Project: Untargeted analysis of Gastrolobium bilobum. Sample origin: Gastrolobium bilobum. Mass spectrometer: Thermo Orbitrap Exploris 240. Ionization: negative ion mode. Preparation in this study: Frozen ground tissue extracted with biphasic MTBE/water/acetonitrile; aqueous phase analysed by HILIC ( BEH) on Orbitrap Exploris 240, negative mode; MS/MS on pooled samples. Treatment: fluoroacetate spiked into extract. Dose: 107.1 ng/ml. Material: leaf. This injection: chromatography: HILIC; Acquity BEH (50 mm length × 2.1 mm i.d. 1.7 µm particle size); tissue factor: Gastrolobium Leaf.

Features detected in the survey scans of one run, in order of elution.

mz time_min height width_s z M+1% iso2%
142.9751 2.28 2.2e5 2 - - -
289.8691 2.28 1.1e5 1 - - -
200.9863 2.28 1.0e5 2 - - -
238.8977 2.28 9.7e4 1 - - -
234.7614 2.28 8.8e4 2 - - -
460.9468 2.28 8.2e4 2 - - -
630.8174 2.28 7.1e4 1 - - -
243.8638 2.28 6.3e4 1 - - -
548.8097 2.28 6.0e4 1 - - -
646.7866 2.28 5.3e4 1 - - -
456.8460 2.28 4.9e4 2 - - -
608.8353 2.28 4.7e4 1 - - -
614.7662 2.28 4.7e4 1 - - -
468.8017 2.28 4.7e4 1 - - -
390.9004 2.29 3.2e5 1 - - -
335.8746 2.29 1.8e5 1 - - -
532.8409 2.29 1.2e5 2 - - -
283.9030 2.29 9.8e4 2 - - -
488.8773 2.29 9.8e4 1 - - -
196.9508 2.29 9.2e4 1 - - -
263.0174 2.29 7.4e4 1 - - -
294.9279 2.29 7.4e4 1 - - -
542.7967 2.29 6.0e4 2 - - -
254.9133 2.29 5.6e4 1 - - -
189.9403 2.29 4.6e4 3 - - -
193.9077 2.29 4.5e4 1 - - -
210.9625 2.29 5.4e5 2 - - -
196.8946 2.29 2.7e5 4 1 11 -
346.8427 2.29 1.1e5 2 - - -
564.7787 2.29 8.8e4 2 - - -
227.0545 2.29 8.2e4 5 - - -
132.0303 2.29 8.0e4 2 - - -
207.0146 2.29 7.8e4 1 - - -
387.0102 2.29 6.2e4 1 - - -
111.0088 2.29 5.3e4 2 - - -
446.8201 2.29 4.9e4 2 - - -
444.8196 2.29 1.6e5 2 - - -
196.9762 2.29 1.4e5 2 - - -
78.9591 2.29 7.9e4 2 - - -
296.8717 2.29 7.5e4 2 - - -
